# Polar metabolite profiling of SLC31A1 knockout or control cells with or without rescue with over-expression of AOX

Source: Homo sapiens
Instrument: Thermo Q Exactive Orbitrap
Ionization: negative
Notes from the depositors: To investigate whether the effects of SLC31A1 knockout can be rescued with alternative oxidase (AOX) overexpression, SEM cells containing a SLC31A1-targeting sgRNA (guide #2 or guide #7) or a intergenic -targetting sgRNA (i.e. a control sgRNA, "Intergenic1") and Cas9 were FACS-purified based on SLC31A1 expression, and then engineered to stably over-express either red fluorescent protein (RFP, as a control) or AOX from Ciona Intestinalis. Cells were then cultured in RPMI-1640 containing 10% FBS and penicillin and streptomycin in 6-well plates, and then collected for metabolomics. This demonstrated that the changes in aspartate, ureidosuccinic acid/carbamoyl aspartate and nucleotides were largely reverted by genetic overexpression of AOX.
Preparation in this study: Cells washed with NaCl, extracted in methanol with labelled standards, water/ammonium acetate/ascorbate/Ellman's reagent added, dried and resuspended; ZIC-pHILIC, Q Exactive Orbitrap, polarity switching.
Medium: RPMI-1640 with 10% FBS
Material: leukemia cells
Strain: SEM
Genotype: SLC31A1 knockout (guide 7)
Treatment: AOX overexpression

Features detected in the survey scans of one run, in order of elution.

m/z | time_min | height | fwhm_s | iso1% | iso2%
505.084 | 11.06 | 1.9e5 | 36 | - | -
337.011 | 11.06 | 1.6e5 | 9 | - | -
206.031 | 11.06 | 1.5e5 | 12 | - | -
166.055 | 11.06 | 1.0e5 | 23 | - | -
257.982 | 11.08 | 1.6e5 | 4 | - | -
99.009 | 11.08 | 8.8e5 | 6 | - | -
303.084 | 11.08 | 3.5e5 | 12 | 14 | -
433.063 | 11.08 | 2.0e5 | 20 | 20 | -
557.082 | 11.08 | 1.9e5 | 15 | - | -
154.004 | 11.08 | 1.8e5 | 6 | - | -
129.031 | 11.08 | 1.3e5 | 24 | - | -
228.984 | 11.08 | 8.8e4 | 11 | - | -
395.064 | 11.08 | 8.4e4 | 18 | - | -
343.031 | 11.10 | 3.6e5 | 19 | 21 | -
112.988 | 11.11 | 4.0e5 | 9 | - | -
72.993 | 11.11 | 3.3e5 | 15 | - | -
379.089 | 11.11 | 3.1e5 | 98 | - | -
365.018 | 11.11 | 1.7e5 | 11 | - | -
285.073 | 11.11 | 1.7e5 | 9 | - | -
239.004 | 11.11 | 1.0e5 | 16 | - | -
117.019 | 11.13 | 9.6e5 | 146 | - | -
149.009 | 11.13 | 8.3e5 | 14 | - | -
184.986 | 11.13 | 2.9e5 | 14 | - | -
71.014 | 11.13 | 2.8e5 | 47 | - | -
153.990 | 11.13 | 1.8e5 | 8 | - | -
154.996 | 11.13 | 1.4e5 | 21 | - | -
146.046 | 11.13 | 1.1e5 | 43 | - | -
86.025 | 11.13 | 9.8e4 | 31 | - | -
159.030 | 11.13 | 8.1e4 | 11 | - | -
185.082 | 11.13 | 8.0e4 | 44 | - | -
468.067 | 11.15 | 2.8e5 | 12 | - | -
334.011 | 11.16 | 1.4e6 | 11 | - | -
88.988 | 11.16 | 1.1e6 | 9 | - | -
246.991 | 11.16 | 6.3e5 | 6 | - | -
291.017 | 11.16 | 4.9e5 | 6 | - | -
263.022 | 11.16 | 3.1e5 | 12 | 4 | -
121.003 | 11.16 | 1.9e5 | 15 | - | -
245.994 | 11.16 | 1.8e5 | 3 | - | -
403.015 | 11.16 | 1.5e5 | 12 | - | -
368.978 | 11.16 | 1.3e5 | 11 | - | -
295.031 | 11.16 | 1.2e5 | 9 | - | -
135.039 | 11.16 | 1.0e5 | 6 | - | -
304.996 | 11.16 | 9.9e4 | 6 | - | -
262.026 | 11.16 | 7.9e4 | 12 | - | -
290.021 | 11.18 | 1.4e5 | 6 | - | -
265.057 | 11.18 | 3.4e5 | 15 | 16 | -
135.036 | 11.18 | 2.7e5 | 14 | - | -
435.115 | 11.18 | 1.3e5 | 20 | - | -
610.037 | 11.18 | 9.6e4 | 11 | - | -
243.051 | 11.18 | 8.1e4 | 5 | - | -
525.053 | 11.18 | 7.7e4 | 9 | - | -
232.010 | 11.18 | 7.5e4 | 5 | - | -
402.012 | 11.20 | 1.3e6 | 15 | - | -
235.046 | 11.21 | 2.3e5 | 15 | - | -
335.074 | 11.21 | 2.2e5 | 16 | - | -
425.073 | 11.21 | 1.0e5 | 43 | - | -
419.084 | 11.21 | 9.4e4 | 11 | - | -
172.958 | 11.21 | 8.1e4 | 12 | - | -
139.994 | 11.21 | 7.8e4 | 26 | - | -
426.070 | 11.24 | 4.3e5 | 26 | - | -
197.912 | 11.24 | 1.2e5 | 34 | - | -
541.086 | 11.24 | 1.1e5 | 27 | - | -
439.074 | 11.24 | 9.8e4 | 13 | - | -
285.026 | 11.26 | 7.4e5 | 13 | 17 | -
483.044 | 11.26 | 4.7e5 | 8 | 17 | -
108.004 | 11.26 | 4.1e5 | 28 | - | -
365.037 | 11.26 | 3.2e5 | 9 | - | -
197.977 | 11.26 | 3.1e5 | 20 | - | -
197.996 | 11.26 | 3.1e5 | 20 | - | -
291.053 | 11.26 | 2.3e5 | 14 | - | -
477.070 | 11.26 | 1.9e5 | 34 | - | -
168.981 | 11.26 | 1.8e5 | 11 | - | -
127.999 | 11.26 | 1.8e5 | 77 | - | -
395.027 | 11.26 | 1.4e5 | 15 | - | -
523.074 | 11.26 | 1.4e5 | 26 | - | -
197.999 | 11.26 | 1.2e5 | 14 | - | -
495.044 | 11.26 | 1.0e5 | 8 | - | -
179.020 | 11.26 | 9.3e4 | 23 | - | -
257.031 | 11.26 | 8.9e4 | 29 | - | -
482.048 | 11.26 | 8.7e4 | 10 | - | -
157.087 | 11.26 | 7.3e4 | 17 | - | -
280.039 | 11.29 | 1.8e5 | 11 | - | -
393.068 | 11.29 | 1.6e5 | 29 | - | -
371.539 | 11.29 | 1.2e5 | 9 | - | -
134.047 | 11.29 | 1.0e5 | 11 | - | -
744.088 | 11.29 | 8.7e4 | 12 | - | -
439.034 | 11.31 | 2.1e5 | 11 | - | -
99.009 | 11.31 | 9.0e5 | 11 | - | -
154.003 | 11.31 | 1.9e5 | 8 | - | -
241.036 | 11.31 | 1.3e5 | 17 | - | -
185.112 | 11.31 | 1.0e5 | 37 | - | -
140.035 | 11.31 | 9.7e4 | 47 | - | -
381.079 | 11.31 | 9.6e4 | 6 | - | -
154.048 | 11.31 | 8.8e4 | 14 | - | -
353.054 | 11.31 | 8.0e4 | 9 | - | -
183.030 | 11.31 | 8.0e4 | 8 | - | -
279.036 | 11.33 | 1.5e6 | 11 | - | -
337.023 | 11.33 | 3.5e5 | 6 | 10 | -
417.053 | 11.33 | 1.3e5 | 12 | - | -
336.027 | 11.33 | 9.9e4 | 5 | - | -
497.059 | 11.33 | 9.4e4 | 8 | - | -
440.999 | 11.33 | 8.6e4 | 10 | - | -
643.120 | 11.33 | 7.2e4 | 20 | 30 | -
381.049 | 11.34 | 1.3e6 | 12 | - | -
87.009 | 11.34 | 9.9e5 | 11 | - | -
100.988 | 11.34 | 6.6e5 | 6 | - | -
424.043 | 11.34 | 5.4e5 | 9 | - | -
485.060 | 11.34 | 4.7e5 | 7 | 19 | 5
193.036 | 11.34 | 4.4e5 | 14 | - | -
380.052 | 11.34 | 3.1e5 | 14 | - | -
157.014 | 11.34 | 1.1e5 | 17 | - | -
429.059 | 11.34 | 1.1e5 | 12 | 36 | -
439.054 | 11.34 | 1.0e5 | 10 | - | -
209.040 | 11.34 | 9.8e4 | 8 | - | -
484.064 | 11.34 | 7.2e4 | 9 | - | -
426.042 | 11.36 | 3.1e5 | 11 | - | -
165.033 | 11.36 | 2.2e5 | 9 | - | -
148.033 | 11.36 | 1.2e5 | 35 | - | -
259.023 | 11.36 | 8.0e4 | 8 | - | -
129.092 | 11.36 | 7.9e4 | 6 | - | -
426.058 | 11.39 | 7.1e5 | 12 | - | -
301.021 | 11.39 | 3.7e5 | 12 | - | -
362.085 | 11.39 | 2.4e5 | 13 | - | -
245.030 | 11.39 | 2.4e5 | 21 | - | -
443.014 | 11.39 | 2.0e5 | 9 | - | -
365.018 | 11.39 | 1.9e5 | 6 | - | -
261.006 | 11.39 | 1.7e5 | 14 | - | -
304.000 | 11.39 | 1.6e5 | 13 | - | -
382.052 | 11.39 | 1.4e5 | 15 | - | -
408.060 | 11.39 | 1.2e5 | 26 | - | -
338.967 | 11.39 | 1.2e5 | 15 | - | -
107.991 | 11.39 | 1.0e5 | 46 | - | -
397.063 | 11.39 | 9.2e4 | 11 | - | -
283.068 | 11.39 | 8.1e4 | 11 | - | -
159.030 | 11.39 | 7.9e4 | 6 | - | -
381.078 | 11.39 | 7.5e4 | 14 | - | -
419.069 | 11.39 | 7.4e4 | 8 | - | -
143.035 | 11.39 | 7.3e4 | 14 | - | -
424.055 | 11.39 | 7.1e4 | 23 | - | -
304.996 | 11.41 | 6.1e5 | 11 | 11 | -
426.062 | 11.41 | 3.2e5 | 11 | - | -
410.103 | 11.41 | 2.1e5 | 21 | - | -
100.040 | 11.41 | 3.2e5 | 340 | - | -
235.027 | 11.41 | 2.5e5 | 17 | - | -
165.048 | 11.41 | 2.5e5 | 12 | - | -
340.983 | 11.41 | 2.1e5 | 15 | 8 | -
233.011 | 11.41 | 2.1e5 | 12 | - | -
165.034 | 11.41 | 1.9e5 | 8 | - | -
410.991 | 11.41 | 1.6e5 | 11 | 43 | 10
161.027 | 11.41 | 1.4e5 | 9 | - | -
222.937 | 11.41 | 1.3e5 | 12 | - | -
375.058 | 11.41 | 1.2e5 | 9 | 10 | -
164.984 | 11.41 | 9.9e4 | 11 | - | -
112.012 | 11.41 | 9.7e4 | 6 | - | -
651.078 | 11.41 | 8.7e4 | 9 | 34 | 46
165.098 | 11.41 | 8.5e4 | 12 | - | -
201.052 | 11.41 | 8.2e4 | 11 | - | -
222.944 | 11.41 | 8.2e4 | 4 | - | -
322.981 | 11.41 | 7.4e4 | 18 | - | -
418.960 | 11.43 | 1.6e5 | 12 | 13 | -
298.917 | 11.44 | 9.1e5 | 11 | 8 | -
128.968 | 11.44 | 5.7e5 | 12 | 17 | -
441.051 | 11.44 | 5.3e5 | 13 | 12 | -
308.015 | 11.44 | 3.7e5 | 12 | 30 | -
204.980 | 11.44 | 1.7e5 | 11 | - | -
245.011 | 11.44 | 1.5e5 | 10 | - | -
186.965 | 11.44 | 1.3e5 | 15 | - | -
399.058 | 11.44 | 1.1e5 | 29 | - | -
137.036 | 11.44 | 1.0e5 | 8 | - | -
171.067 | 11.44 | 9.7e4 | 44 | - | -
262.026 | 11.44 | 8.5e4 | 12 | - | -
673.075 | 11.44 | 8.2e4 | 11 | - | -
259.008 | 11.44 | 7.3e4 | 18 | - | -
277.018 | 11.46 | 1.3e5 | 17 | - | -
306.016 | 11.46 | 1.0e6 | 12 | - | -
265.020 | 11.46 | 3.8e5 | 3 | - | -
290.948 | 11.46 | 3.1e5 | 11 | 15 | 18
263.022 | 11.46 | 3.1e5 | 12 | - | -
321.009 | 11.46 | 3.0e5 | 17 | - | -
110.970 | 11.46 | 2.6e5 | 17 | - | -
200.953 | 11.46 | 1.9e5 | 12 | - | -
155.035 | 11.46 | 1.8e5 | 21 | - | -
254.991 | 11.46 | 1.7e5 | 15 | - | -
200.966 | 11.46 | 1.7e5 | 18 | - | -
273.006 | 11.46 | 1.4e5 | 8 | - | -
201.041 | 11.46 | 1.4e5 | 28 | - | -
138.002 | 11.46 | 1.1e5 | 9 | - | -
320.995 | 11.46 | 1.1e5 | 9 | - | -
531.032 | 11.46 | 9.7e4 | 9 | - | -
365.055 | 11.46 | 9.6e4 | 11 | - | -
323.007 | 11.46 | 8.1e4 | 5 | - | -
251.078 | 11.48 | 8.6e4 | 11 | - | -
148.955 | 11.49 | 1.2e6 | 14 | - | -
409.044 | 11.49 | 9.9e5 | 20 | 15 | 5
197.978 | 11.49 | 3.2e5 | 18 | - | -
408.048 | 11.49 | 3.2e5 | 17 | - | -
322.971 | 11.49 | 2.8e5 | 13 | 14 | -
132.995 | 11.49 | 2.6e5 | 12 | - | -
89.010 | 11.49 | 2.4e5 | 11 | - | -
305.063 | 11.49 | 1.7e5 | 6 | - | -
202.942 | 11.49 | 1.2e5 | 11 | - | -
441.090 | 11.49 | 1.0e5 | 17 | - | -
289.002 | 11.49 | 7.3e4 | 11 | - | -
88.979 | 11.49 | 7.1e4 | 8 | - | -
204.999 | 11.52 | 1.2e6 | 14 | - | -
215.056 | 11.52 | 2.7e5 | 20 | - | -
129.039 | 11.52 | 7.3e4 | 11 | - | -
101.061 | 11.52 | 7.3e4 | 6 | - | -
292.068 | 11.54 | 1.0e5 | 28 | - | -
364.053 | 11.54 | 3.0e5 | 17 | - | -
165.048 | 11.54 | 1.3e5 | 11 | - | -
221.939 | 11.54 | 1.2e5 | 4 | - | -
170.995 | 11.54 | 8.2e4 | 14 | - | -
385.042 | 11.54 | 7.5e4 | 11 | - | -
203.020 | 11.57 | 1.1e6 | 14 | - | -
88.992 | 11.57 | 2.0e5 | 11 | - | -
449.057 | 11.57 | 9.7e4 | 9 | - | -
159.030 | 11.57 | 9.0e4 | 18 | - | -
269.015 | 11.57 | 7.2e4 | 18 | - | -
539.070 | 11.57 | 7.2e4 | 14 | - | -
611.151 | 11.59 | 1.7e5 | 14 | - | -
588.077 | 11.59 | 1.4e5 | 12 | - | -
210.973 | 11.59 | 2.4e5 | 21 | - | -
452.083 | 11.59 | 2.1e5 | 10 | - | -
235.010 | 11.59 | 2.0e5 | 6 | - | -
153.946 | 11.59 | 9.5e4 | 21 | - | -
310.050 | 11.59 | 8.9e4 | 18 | - | -
225.538 | 11.59 | 7.8e4 | 12 | - | -
426.098 | 11.59 | 7.5e4 | 24 | - | -
273.062 | 11.59 | 7.3e4 | 25 | - | -
89.024 | 11.62 | 1.3e6 | 46 | - | -
363.094 | 11.62 | 2.2e5 | 12 | - | -
187.025 | 11.62 | 1.6e5 | 17 | - | -
164.036 | 11.62 | 7.2e4 | 14 | - | -
617.157 | 11.64 | 2.2e5 | 12 | 25 | 17
406.044 | 11.64 | 7.9e4 | 29 | - | -
313.005 | 11.64 | 6.6e5 | 47 | - | -
425.095 | 11.64 | 4.3e5 | 41 | - | -
113.024 | 11.64 | 2.9e5 | 117 | - | -
231.015 | 11.64 | 2.5e5 | 20 | - | -
312.008 | 11.64 | 1.9e5 | 40 | - | -
288.950 | 11.64 | 1.8e5 | 21 | - | -
365.073 | 11.64 | 1.6e5 | 69 | 21 | -
231.051 | 11.64 | 1.3e5 | 13 | - | -
611.113 | 11.64 | 1.2e5 | 16 | - | -
397.042 | 11.64 | 7.8e4 | 32 | - | -
114.056 | 11.64 | 7.6e4 | 6 | - | -
157.051 | 11.64 | 7.5e4 | 14 | - | -
306.998 | 11.64 | 7.2e4 | 11 | - | -
186.005 | 11.67 | 5.3e5 | 15 | - | -
118.942 | 11.67 | 1.2e5 | 14 | - | -
143.035 | 11.67 | 1.1e5 | 18 | - | -
129.092 | 11.67 | 8.2e4 | 14 | - | -
96.960 | 11.69 | 1.4e6 | 12 | - | -
217.036 | 11.69 | 6.0e5 | 18 | - | -
293.052 | 11.69 | 5.1e5 | 20 | 12 | -
347.027 | 11.69 | 1.8e5 | 14 | - | -
272.041 | 11.69 | 1.4e5 | 10 | - | -
215.978 | 11.69 | 1.1e5 | 18 | - | -
459.078 | 11.69 | 9.9e4 | 17 | 25 | -
308.073 | 11.69 | 9.1e4 | 11 | - | -
390.037 | 11.69 | 7.4e4 | 25 | - | -
101.061 | 11.69 | 7.4e4 | 9 | - | -
170.010 | 11.69 | 7.3e4 | 14 | - | -
512.095 | 11.71 | 1.5e5 | 17 | - | -
308.979 | 11.72 | 4.9e5 | 18 | - | -
151.994 | 11.72 | 2.8e5 | 49 | - | -
211.002 | 11.72 | 1.5e5 | 24 | - | -
320.063 | 11.72 | 1.3e5 | 18 | - | -
334.078 | 11.72 | 7.4e4 | 9 | - | -
513.091 | 11.75 | 5.7e5 | 17 | 16 | -
124.017 | 11.75 | 5.0e5 | 12 | - | -
125.024 | 11.75 | 3.6e5 | 15 | - | -
365.037 | 11.75 | 3.1e5 | 15 | 21 | -
142.015 | 11.75 | 2.7e5 | 17 | - | -
261.025 | 11.75 | 1.3e5 | 23 | - | -
390.982 | 11.75 | 1.3e5 | 34 | 10 | -
347.063 | 11.75 | 1.3e5 | 24 | - | -
261.073 | 11.75 | 1.1e5 | 12 | - | -
174.041 | 11.75 | 9.9e4 | 21 | - | -
393.049 | 11.75 | 9.6e4 | 28 | - | -
130.999 | 11.75 | 8.3e4 | 6 | - | -
539.985 | 11.75 | 8.1e4 | 9 | - | -
467.068 | 11.77 | 8.9e4 | 13 | - | -
122.991 | 11.77 | 1.3e6 | 9 | 11 | -
108.004 | 11.77 | 1.2e6 | 8 | - | -
351.038 | 11.77 | 9.2e5 | 9 | 13 | -
87.009 | 11.77 | 7.2e5 | 20 | - | -
439.054 | 11.77 | 5.0e5 | 9 | 10 | -
335.063 | 11.77 | 4.5e5 | 81 | - | -
153.990 | 11.77 | 4.0e5 | 9 | - | -
449.076 | 11.77 | 3.1e5 | 18 | 13 | -
391.033 | 11.77 | 3.0e5 | 28 | - | -
350.042 | 11.77 | 2.6e5 | 6 | - | -
123.009 | 11.77 | 2.5e5 | 43 | - | -
318.047 | 11.77 | 2.5e5 | 38 | - | -
233.030 | 11.77 | 2.3e5 | 18 | - | -
362.085 | 11.77 | 2.3e5 | 11 | - | -
336.058 | 11.77 | 2.0e5 | 40 | - | -
511.075 | 11.77 | 1.9e5 | 15 | - | -
138.986 | 11.77 | 1.7e5 | 12 | - | -
300.037 | 11.77 | 1.5e5 | 5 | - | -
438.058 | 11.77 | 1.4e5 | 6 | - | -
185.987 | 11.77 | 1.3e5 | 20 | - | -
172.958 | 11.77 | 1.2e5 | 15 | - | -
154.985 | 11.77 | 1.1e5 | 8 | - | -
333.028 | 11.77 | 9.9e4 | 8 | - | -
461.095 | 11.77 | 9.9e4 | 44 | - | -
169.008 | 11.77 | 7.8e4 | 6 | - | -
448.079 | 11.79 | 1.0e5 | 12 | - | -
78.959 | 11.80 | 1.2e5 | 11 | - | -
143.072 | 11.80 | 1.2e5 | 37 | - | -
87.045 | 11.80 | 1.1e5 | 21 | - | -
379.069 | 11.80 | 1.1e5 | 10 | - | -
215.020 | 11.80 | 9.5e4 | 11 | - | -
123.057 | 11.80 | 9.2e4 | 11 | - | -
229.036 | 11.80 | 9.1e4 | 12 | - | -
479.068 | 11.80 | 8.6e4 | 20 | 19 | 66
257.982 | 11.82 | 1.5e6 | 6 | - | -
306.986 | 11.82 | 1.4e6 | 3 | 14 | -
423.024 | 11.82 | 1.1e6 | 6 | - | -
364.992 | 11.82 | 3.5e5 | 3 | 18 | -
259.986 | 11.82 | 2.5e5 | 6 | - | -
379.033 | 11.82 | 2.3e5 | 3 | - | -
362.052 | 11.82 | 1.6e5 | 15 | - | -
407.028 | 11.82 | 1.5e5 | 6 | - | -
260.992 | 11.82 | 9.1e4 | 6 | - | -
276.988 | 11.82 | 8.4e4 | 5 | - | -
350.977 | 11.82 | 7.8e4 | 6 | - | -
198.064 | 11.82 | 2.6e5 | 5 | - | -
482.962 | 11.82 | 2.0e5 | 14 | - | -
137.036 | 11.82 | 1.9e5 | 373 | - | -
110.000 | 11.82 | 1.2e5 | 6 | - | -
123.986 | 11.82 | 1.1e5 | 8 | - | -
171.030 | 11.82 | 1.1e5 | 11 | - | -
409.063 | 11.82 | 8.5e4 | 8 | - | -
237.092 | 11.82 | 7.2e4 | 6 | - | -
168.984 | 11.85 | 3.1e5 | 15 | - | -
153.945 | 11.85 | 3.0e5 | 9 | - | -
98.490 | 11.85 | 2.5e5 | 12 | - | -
156.004 | 11.85 | 2.0e5 | 12 | - | -
171.103 | 11.85 | 1.7e5 | 46 | - | -
115.040 | 11.85 | 1.3e5 | 35 | - | -
338.046 | 11.85 | 1.2e5 | 5 | - | -
463.987 | 11.85 | 1.1e5 | 12 | - | -
305.063 | 11.85 | 9.6e4 | 16 | - | -
509.115 | 11.85 | 7.2e4 | 5 | - | -
137.998 | 11.85 | 7.2e4 | 6 | - | -
290.968 | 11.87 | 1.3e5 | 11 | - | -
197.996 | 11.87 | 1.4e6 | 20 | - | -
135.986 | 11.87 | 9.4e5 | 17 | - | -
198.060 | 11.87 | 6.3e5 | 17 | - | -
244.047 | 11.87 | 5.2e5 | 11 | 12 | -
124.994 | 11.87 | 4.7e5 | 20 | - | -
154.048 | 11.87 | 3.7e5 | 17 | - | -
107.991 | 11.87 | 3.5e5 | 15 | - | -
212.990 | 11.87 | 3.2e5 | 14 | - | -
171.139 | 11.87 | 1.9e5 | 426 | - | -
471.100 | 11.87 | 1.7e5 | 12 | - | -
124.987 | 11.87 | 1.4e5 | 6 | - | -
221.030 | 11.87 | 1.0e5 | 6 | - | -
239.021 | 11.87 | 9.0e4 | 5 | - | -
465.069 | 11.87 | 8.8e4 | 5 | - | -
301.056 | 11.87 | 7.6e4 | 3 | - | -
293.998 | 11.87 | 7.5e4 | 5 | - | -
207.015 | 11.90 | 1.4e6 | 14 | - | -
151.994 | 11.90 | 1.1e6 | 17 | 8 | 61
125.007 | 11.90 | 8.0e5 | 18 | - | -
219.969 | 11.90 | 3.0e5 | 18 | - | -
96.004 | 11.90 | 2.7e5 | 15 | - | -
351.058 | 11.90 | 2.4e5 | 14 | - | -
248.974 | 11.90 | 2.2e5 | 31 | - | -
167.989 | 11.90 | 2.1e5 | 17 | - | -
96.977 | 11.90 | 1.6e5 | 75 | - | -
137.025 | 11.90 | 1.4e5 | 168 | - | -
294.994 | 11.90 | 1.4e5 | 16 | - | -
310.989 | 11.90 | 1.1e5 | 6 | - | -
165.044 | 11.90 | 1.1e5 | 6 | - | -
408.087 | 11.90 | 9.0e4 | 12 | - | -
430.007 | 11.90 | 8.9e4 | 5 | - | -
302.998 | 11.90 | 8.4e4 | 5 | - | -
377.036 | 11.90 | 7.2e4 | 5 | - | -
627.110 | 11.90 | 7.2e4 | 28 | 20 | -
418.963 | 11.90 | 7.1e4 | 14 | - | -
136.994 | 11.92 | 1.5e6 | 17 | - | -
154.997 | 11.92 | 8.6e5 | 17 | - | -
110.991 | 11.92 | 8.1e5 | 15 | - | -
359.026 | 11.92 | 5.7e5 | 18 | 14 | -
197.974 | 11.92 | 5.5e5 | 12 | - | -
139.994 | 11.92 | 4.0e5 | 15 | - | -
154.994 | 11.92 | 3.9e5 | 15 | - | -
138.986 | 11.92 | 3.8e5 | 15 | - | -
229.959 | 11.92 | 1.7e5 | 24 | - | -
124.998 | 11.92 | 1.6e5 | 12 | - | -
309.965 | 11.92 | 1.2e5 | 11 | - | -
161.036 | 11.92 | 1.1e5 | 95 | - | -
138.990 | 11.92 | 1.1e5 | 9 | - | -
354.069 | 11.92 | 7.7e4 | 5 | - | -
243.015 | 11.92 | 7.6e4 | 11 | - | -
333.047 | 11.95 | 1.5e6 | 29 | - | -
